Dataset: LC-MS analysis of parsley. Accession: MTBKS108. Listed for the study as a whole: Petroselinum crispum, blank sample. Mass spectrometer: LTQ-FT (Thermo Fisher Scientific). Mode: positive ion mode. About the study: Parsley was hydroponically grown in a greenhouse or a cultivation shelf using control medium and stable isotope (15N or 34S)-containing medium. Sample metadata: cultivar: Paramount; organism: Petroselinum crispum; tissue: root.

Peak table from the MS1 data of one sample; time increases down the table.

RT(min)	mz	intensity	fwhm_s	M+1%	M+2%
46.63	808.2706	2.7e4	17	-	-
46.63	477.1422	1.6e4	14	-	-
46.68	357.1327	8.5e4	17	-	-
46.68	339.0922	5.4e4	20	-	-
46.68	615.2261	3.5e4	32	-	-
46.68	465.1399	2.6e4	14	-	-
46.68	495.1514	1.9e4	17	-	-
46.74	1245.3144	1.2e5	17	-	-
46.74	1247.3234	4.6e4	13	-	-
46.74	849.2964	2.5e4	45	-	-
46.74	515.0653	2.4e4	20	-	-
46.74	885.3154	2.2e4	23	-	-
46.80	554.1601	6.4e4	13	-	-
46.80	586.2621	3.8e4	16	-	-
46.80	451.1802	2.0e4	17	-	-
46.86	657.2187	5.3e4	42	-	-
46.86	535.1809	3.2e4	24	-	-
46.86	650.8799	2.0e4	13	-	-
46.86	651.3912	2.0e4	20	-	-
46.86	675.1139	1.7e4	20	-	-
46.86	480.4930	1.7e4	39	-	-
46.86	517.2269	1.6e4	23	-	-
46.91	1215.3059	8.8e4	27	59	-
46.91	745.0950	6.4e4	20	-	-
46.91	746.0999	5.9e4	20	-	-
46.91	747.0927	3.9e4	37	-	-
46.91	677.0179	2.5e4	17	-	-
46.91	1122.3657	2.1e4	30	-	-
46.91	130.2347	2.0e4	16	-	-
46.91	650.9242	2.0e4	16	102	-
46.91	520.7148	1.7e4	46	-	-
46.96	1194.3297	1.1e5	13	-	-
46.96	959.6688	2.7e4	31	-	-
46.96	519.1119	2.4e4	24	-	-
46.96	612.2276	2.1e4	17	-	-
46.96	205.0858	1.9e4	13	-	-
47.01	560.1980	8.4e4	17	-	-
47.01	666.2226	5.1e4	21	-	-
47.01	425.0924	3.0e4	21	-	-
47.08	451.0867	8.5e4	21	-	-
47.08	965.3042	6.5e4	14	-	-
47.08	590.2605	3.8e4	19	-	-
47.08	479.1200	3.6e4	18	-	-
47.08	697.2503	2.9e4	11	-	-
47.08	537.2114	2.6e4	18	-	-
47.08	909.3046	1.8e4	15	-	-
47.14	459.1493	1.6e5	19	24	-
47.14	476.1765	7.0e4	23	-	-
47.14	861.2985	2.4e4	28	-	-
47.14	481.1324	1.6e4	28	-	-
47.21	706.2709	8.3e4	28	-	-
47.21	341.1383	5.7e4	16	18	-
47.21	661.2724	4.1e4	16	-	-
47.21	425.2001	2.3e4	16	-	-
47.27	1121.3499	1.4e5	16	-	-
47.27	979.3215	1.1e5	36	60	26
47.27	997.2595	7.0e4	16	-	-
47.27	434.2018	5.7e4	16	18	-
47.27	438.1598	5.6e4	28	43	-
47.27	641.2209	4.8e4	28	-	-
47.27	399.1647	3.9e4	16	-	-
47.40	875.3139	7.4e4	36	42	-
47.40	785.2596	3.4e4	20	-	-
47.48	751.3101	7.4e4	14	-	-
47.48	857.3034	4.5e4	36	-	-
47.48	526.1757	2.4e4	28	-	-
47.48	199.0292	1.7e4	36	-	-
47.48	631.1982	1.6e4	24	-	-
47.53	542.1894	1.1e5	17	-	-
47.53	647.1079	7.2e4	26	-	-
47.58	469.2281	1.4e5	17	20	-
47.58	486.2544	1.3e5	17	-	-
47.58	581.1655	1.2e5	20	37	-
47.58	339.0922	6.6e4	12	-	-
47.63	712.3056	2.8e4	12	-	-
47.73	746.1038	4.8e4	18	-	-
47.73	563.8328	4.0e4	46	-	-
47.73	198.1851	3.8e4	304	-	-
47.73	677.0202	3.8e4	46	-	-
47.73	357.6616	3.4e4	18	-	-
47.73	249.2058	2.7e4	297	-	-
47.73	650.3926	2.0e4	34	-	-
47.78	750.2048	5.7e4	50	-	-
47.78	651.4332	4.9e4	38	-	-
47.78	612.6457	4.2e4	41	-	-
47.78	483.0737	2.9e4	17	-	-
47.78	649.9868	1.4e4	17	-	-
47.84	519.1135	8.9e4	35	-	-
47.84	967.4224	6.1e4	34	-	-
47.84	959.6758	5.4e4	38	-	-
47.84	614.7396	4.6e4	62	-	-
47.84	650.4733	3.0e4	37	-	-
47.84	650.0663	1.5e4	26	-	-
47.89	964.8278	8.5e4	38	-	-
47.89	130.2345	5.7e4	35	-	-
47.89	650.8818	4.5e4	35	130	-
47.89	130.4355	1.9e4	26	-	-
47.95	517.7182	8.3e4	50	-	-
47.95	561.1955	6.1e4	50	-	-
47.95	651.4733	5.5e4	29	-	-
47.95	675.7519	4.9e4	40	-	-
47.95	560.3220	4.8e4	46	-	-
47.95	562.0728	4.4e4	110	-	-
47.95	520.7137	3.7e4	46	-	-
47.95	391.2808	2.2e4	25	-	-
47.95	673.1203	2.1e4	34	-	-
48.01	1301.8034	5.9e4	42	-	-
48.01	534.1721	5.5e4	21	-	-
48.06	652.3574	2.1e4	20	-	-
48.11	737.2288	5.3e4	18	-	-
48.11	746.1021	5.0e4	24	-	-
48.17	715.1885	1.1e5	11	-	-
48.17	629.2460	3.9e4	18	-	-
48.17	1179.2543	3.7e4	14	-	-
48.17	646.2724	2.7e4	18	-	-
48.17	893.3248	1.9e4	50	-	-
48.24	349.0555	3.1e4	15	-	-
48.37	907.2993	1.0e5	18	54	20
48.37	753.2750	7.4e4	28	-	-
48.37	417.1764	2.5e4	15	-	-
48.41	511.1449	3.3e4	14	-	-
48.41	405.1171	2.5e4	30	-	-
48.41	607.1641	2.3e4	18	-	-
48.47	371.6361	1.5e5	14	-	-
48.47	463.1236	1.2e5	18	30	-
48.47	797.2279	1.1e5	22	-	-
48.47	438.6609	3.4e4	21	-	-
48.47	339.0920	2.8e4	29	-	-
48.47	595.1667	2.1e4	30	-	-
48.47	847.0641	1.8e4	29	-	-
48.47	183.0861	1.3e4	76	-	-
48.54	767.2537	1.0e5	22	-	-
48.54	504.2080	8.5e4	18	-	-
48.54	757.2334	2.2e4	15	-	-
48.54	671.2375	1.8e4	18	-	-
48.54	537.2109	1.5e4	21	-	-
48.66	665.1707	1.1e5	20	-	-
48.66	716.2858	6.3e4	42	-	-
48.66	581.2419	5.1e4	16	-	-
48.66	727.2611	4.0e4	20	64	-
48.66	448.1729	3.4e4	55	-	-
48.66	692.1896	2.8e4	16	-	-
48.66	681.0246	2.5e4	43	-	-
48.66	681.3808	2.4e4	41	-	-
48.73	551.1393	8.8e4	20	31	-
48.73	776.1140	3.9e4	35	-	-
48.73	1245.2956	3.2e4	35	71	-
48.73	775.1040	2.4e4	26	-	-
48.73	682.0506	2.2e4	43	-	-
48.73	549.1244	2.1e4	16	-	-
48.73	518.4653	2.1e4	111	-	-
48.73	680.9090	1.9e4	17	-	-
48.73	681.4237	1.8e4	38	-	-
48.73	681.4697	1.4e4	33	-	-
48.79	429.1389	1.4e5	25	-	-
48.79	1109.2917	6.8e4	24	-	-
48.79	411.1290	5.4e4	21	-	-
48.79	393.1183	3.9e4	17	-	-
48.79	893.3351	1.5e4	42	-	-
48.94	562.1875	2.8e4	22	-	-
48.94	740.7444	2.6e4	22	-	-
49.02	590.2811	1.6e5	18	-	-
49.02	542.1895	1.0e5	39	44	-
49.02	697.2487	8.4e4	18	-	-
49.02	866.7529	5.0e4	18	-	-
49.02	339.0924	3.7e4	13	-	-
49.02	732.2824	2.6e4	18	-	-
49.02	612.6479	2.4e4	43	-	-
49.02	438.6578	2.0e4	26	-	-
49.09	742.2639	1.3e5	18	-	-
49.09	812.3008	1.2e5	18	-	-
49.09	687.2302	5.9e4	22	-	-
49.09	461.6541	3.7e4	18	-	-
49.09	962.2423	3.6e4	61	-	-
49.09	516.9740	3.1e4	207	-	-
49.09	967.4156	3.0e4	56	-	-
49.09	1120.6255	2.4e4	38	-	-
49.16	565.1548	1.7e5	169	32	-
49.16	894.7483	7.6e4	13	-	-
49.16	614.3352	4.9e4	49	-	-
49.16	673.2265	2.3e4	60	-	-
49.24	871.3377	7.5e4	21	-	-
49.24	541.2420	5.0e4	44	-	-
49.24	425.0920	3.5e4	23	-	-
49.24	791.0787	2.8e4	30	-	-
49.24	199.0292	1.9e4	232	-	-
49.24	610.5682	1.9e4	44	-	-
49.24	738.0224	1.7e4	25	-	-
49.24	678.2833	1.5e4	19	-	-
49.32	737.3141	2.5e4	48	-	-
49.32	400.6432	1.6e4	53	-	-
49.41	761.2274	9.7e4	21	-	-
49.41	909.2964	2.4e4	21	-	-
49.50	515.1185	7.3e4	19	-	-
49.50	877.3262	4.7e4	43	44	-
49.50	646.1996	4.5e4	19	-	-
49.50	665.2121	4.0e4	16	-	-
49.50	995.3202	2.4e4	31	-	-
49.59	719.3070	4.3e4	26	52	-
49.59	575.1394	4.3e4	28	-	-
49.59	497.6655	2.9e4	22	62	-
49.59	857.3056	1.7e4	29	-	-
49.59	1072.3897	1.3e4	31	-	-
49.67	777.3098	9.6e4	26	45	-
49.67	689.2953	7.7e4	31	36	-
49.67	819.2859	6.5e4	20	-	-
49.67	772.3545	6.4e4	26	56	-
49.73	879.3440	1.2e5	27	49	-
49.73	507.1646	6.5e4	19	-	-
49.73	447.1648	5.6e4	38	48	-
49.73	884.3331	5.4e4	20	66	-
49.73	649.2107	3.6e4	19	-	-
49.73	579.2075	3.4e4	19	-	-
49.73	831.2884	3.1e4	20	-	-
49.73	313.0920	2.8e4	29	-	-
49.78	553.1555	1.5e5	17	28	-
49.78	692.2910	1.1e5	19	-	-
49.78	474.0649	9.4e4	19	-	-
49.78	570.1849	2.1e4	17	-	-
49.78	893.3250	1.7e4	69	-	-
49.78	1125.8616	1.5e4	28	-	-
49.89	873.2974	1.4e5	23	47	-
49.89	1127.2880	1.3e5	13	-	-
49.89	437.1508	4.9e4	16	-	-
49.89	1051.3375	3.6e4	31	-	-
49.89	959.6724	2.1e4	78	-	-
49.96	438.1590	9.6e4	25	38	-
49.96	614.3450	4.9e4	61	-	-
49.96	481.1349	2.4e4	102	-	-
49.96	673.2169	1.9e4	18	-	-
50.00	1255.2637	1.2e5	17	59	-
50.00	1205.3323	6.0e4	13	-	-
50.00	614.0591	4.2e4	22	-	-
50.00	1169.2634	3.5e4	18	75	-
50.00	337.0552	3.2e4	38	-	-
50.00	612.6465	2.3e4	53	-	-
50.00	714.3168	2.0e4	15	-	-
50.00	517.1664	1.7e4	23	-	-
50.00	479.8511	1.5e4	34	-	-
50.05	767.1677	9.3e4	64	36	-
50.05	704.2537	6.3e4	24	-	-
50.05	519.0485	3.8e4	24	-	-
50.05	613.0501	2.0e4	13	-	-
50.20	572.2543	8.4e4	25	-	-
50.20	537.2146	3.0e4	28	-	-
50.29	425.0925	4.9e4	25	-	-
50.29	587.1995	3.1e4	21	-	-
50.29	712.3015	2.1e4	24	-	-
50.29	515.2854	2.1e4	25	-	-
50.38	586.2584	4.7e4	20	-	-
50.47	869.3201	3.2e4	18	-	-
50.53	512.2693	1.2e5	17	-	-
50.53	393.1545	4.9e4	20	-	-
50.53	495.2434	4.8e4	17	-	-
50.53	339.0921	3.8e4	18	-	-
50.53	607.2013	3.4e4	24	-	-
50.53	357.6622	2.6e4	11	-	-
50.53	455.0805	1.8e4	25	-	-
50.60	801.1850	1.0e5	18	44	-
50.65	1023.2739	1.7e5	37	52	22
50.65	676.2815	1.0e5	18	-	-
50.65	495.1504	7.3e4	18	-	-
50.65	749.2637	5.8e4	18	-	-
50.65	827.2903	5.3e4	45	-	-
50.65	483.7252	1.6e4	24	-	-
50.71	551.1740	1.3e5	20	28	-
50.71	677.2816	1.2e5	16	42	-
50.71	499.1803	8.3e4	16	-	-
50.71	641.2442	3.0e4	13	-	-
50.71	568.2012	2.8e4	16	-	-
50.71	205.0857	2.7e4	16	-	-
50.71	527.1762	2.7e4	16	-	-
50.71	505.1344	2.3e4	13	-	-
50.71	716.2934	1.9e4	46	-	-
50.77	623.2123	1.7e5	30	33	-
50.77	656.2332	1.0e5	37	-	-
50.77	709.1913	3.0e4	30	-	-
50.77	861.2886	2.6e4	23	-	-
50.77	658.2721	2.6e4	16	-	-
50.77	748.6441	2.2e4	21	-	-
50.77	555.2655	2.1e4	26	-	-
50.77	572.2876	1.7e4	22	-	-
50.82	430.1622	8.5e4	22	40	-
50.82	773.2790	4.5e4	34	104	-
50.82	777.1853	4.0e4	19	-	-
50.82	843.0977	3.5e4	123	-	-
50.82	962.2432	3.1e4	138	-	-
50.82	1124.1103	3.0e4	16	-	-
50.82	1109.3915	2.9e4	22	-	-
50.82	349.6650	2.3e4	16	-	-
50.82	560.3233	2.2e4	46	-	-
50.82	312.1313	1.9e4	35	-	-
50.87	885.3252	1.5e5	16	94	-
50.87	696.3076	1.4e5	16	31	-
50.87	884.3282	3.5e4	26	-	-
50.87	828.2951	2.9e4	37	-	-
50.87	373.1292	1.7e4	33	-	-
50.92	355.1182	1.8e4	21	-	-
50.92	377.1328	1.6e4	23	-	-
50.98	519.2116	3.8e4	150	-	-
50.98	959.6863	2.8e4	70	-	-
50.98	1219.3780	2.5e4	26	-	-
50.98	673.2279	2.1e4	37	-	-
51.03	779.2028	1.6e5	21	40	-
51.03	311.1276	9.0e4	42	-	-
51.03	614.3426	4.7e4	39	-	-
51.03	677.0217	2.2e4	40	-	-
51.03	563.8350	1.7e4	172	-	-
51.08	313.0916	1.2e5	18	15	-
51.08	690.2648	1.1e5	34	-	-
51.08	1324.4545	8.3e4	18	-	-
51.08	341.1382	6.8e4	30	-	-
51.08	323.1275	5.8e4	34	30	-
51.08	670.2245	5.5e4	34	32	-
51.08	859.2872	4.2e4	29	-	-
51.08	924.3311	3.6e4	40	71	-
51.08	425.3206	2.0e4	39	-	-
51.08	518.8359	1.9e4	99	-	-
51.15	443.1546	1.2e5	20	-	-
51.15	425.1441	1.1e5	24	19	-
51.15	568.2483	6.4e4	16	-	-
51.15	407.1335	4.2e4	20	-	-
51.15	465.1367	3.3e4	19	-	-
51.15	685.2147	3.1e4	17	-	-
51.15	668.2504	2.1e4	19	-	-
51.15	760.2802	1.7e4	26	-	-
51.22	459.1494	1.2e5	17	-	-
51.22	481.1335	1.0e5	18	-	-
51.22	497.1062	6.1e4	22	-	-
51.22	585.1812	5.8e4	17	-	-
51.22	365.2430	5.4e4	17	-	-
51.22	918.3217	5.2e4	16	-	-
51.22	504.2064	3.8e4	26	-	-
51.22	588.1899	3.1e4	18	-	-
51.22	561.1996	1.8e4	46	-	-
51.29	668.7396	2.1e4	17	-	-
51.29	860.2847	2.0e4	20	-	-
51.29	776.2981	1.6e4	38	-	-
51.29	550.1257	1.5e4	44	-	-
51.37	438.6611	9.6e4	53	-	-
51.37	522.0863	6.1e4	27	-	-
51.37	588.2737	4.6e4	22	-	-
51.44	613.2966	4.0e4	18	-	-
51.44	618.2853	2.0e4	18	-	-
51.44	823.1561	1.9e4	22	-	-
51.44	710.3017	1.7e4	48	-	-
51.52	935.3178	1.7e5	14	56	-
51.52	598.2592	7.8e4	18	30	-
51.52	437.1617	3.1e4	48	-	-
51.52	702.2393	2.8e4	23	-	-
51.52	572.2804	2.1e4	33	-	-
51.67	693.1643	1.4e5	20	32	-
51.67	713.3075	7.0e4	38	-	-
51.67	346.1356	4.5e4	28	-	-
51.67	691.2679	4.2e4	47	-	-
51.67	463.1781	3.4e4	31	-	-
51.67	555.6882	1.5e4	77	-	-
51.76	696.3054	5.9e4	21	-	-
51.76	863.2723	4.9e4	21	-	-
51.76	687.2324	3.3e4	44	-	-
51.76	327.1434	3.1e4	26	-	-
51.76	601.0668	3.1e4	21	-	-
51.85	425.0928	9.0e4	26	-	-
51.85	349.6651	4.2e4	31	-	-
51.94	873.3102	3.7e4	40	-	-
51.94	1120.6193	2.0e4	31	-	-
51.94	681.1618	1.6e4	44	-	-
51.94	596.2601	1.4e4	40	-	-
52.03	454.1728	1.4e5	24	43	-
52.03	579.1699	8.9e4	14	-	-
52.03	576.1707	3.6e4	29	-	-
52.03	436.2338	2.1e4	44	-	-
52.03	515.1459	1.6e4	29	-	-
52.03	453.1745	1.5e4	25	-	-
52.11	877.3253	1.4e5	29	35	-
52.11	878.3307	5.3e4	29	-	-
52.11	893.3185	3.8e4	29	-	-
52.11	716.2858	1.7e4	51	-	-
52.11	675.7483	1.7e4	57	-	-
52.11	518.4669	1.5e4	35	-	-
52.11	483.7234	1.4e4	48	-	-
52.18	447.1644	9.2e4	29	48	-
52.18	712.3028	8.2e4	24	-	-
52.18	714.3129	4.1e4	19	-	-
52.18	789.2569	3.1e4	13	-	-
52.18	976.3123	2.3e4	65	-	-
52.18	959.6689	1.9e4	40	-	-
52.18	446.1654	1.4e4	19	-	-
52.25	762.2898	1.6e4	31	-	-
52.25	836.2914	1.4e4	38	-	-
52.34	476.1756	1.3e5	25	-	-
52.34	481.1334	3.6e4	31	-	-
52.34	610.5652	1.5e4	56	-	-
52.52	744.2820	1.1e5	22	35	-
52.52	717.2033	7.2e4	16	-	-
52.58	849.2403	1.5e5	36	41	14
52.58	775.2809	9.1e4	16	40	-
52.58	786.3389	4.4e4	16	-	-
52.58	620.2541	3.8e4	26	-	-
52.58	431.1707	3.3e4	27	-	-
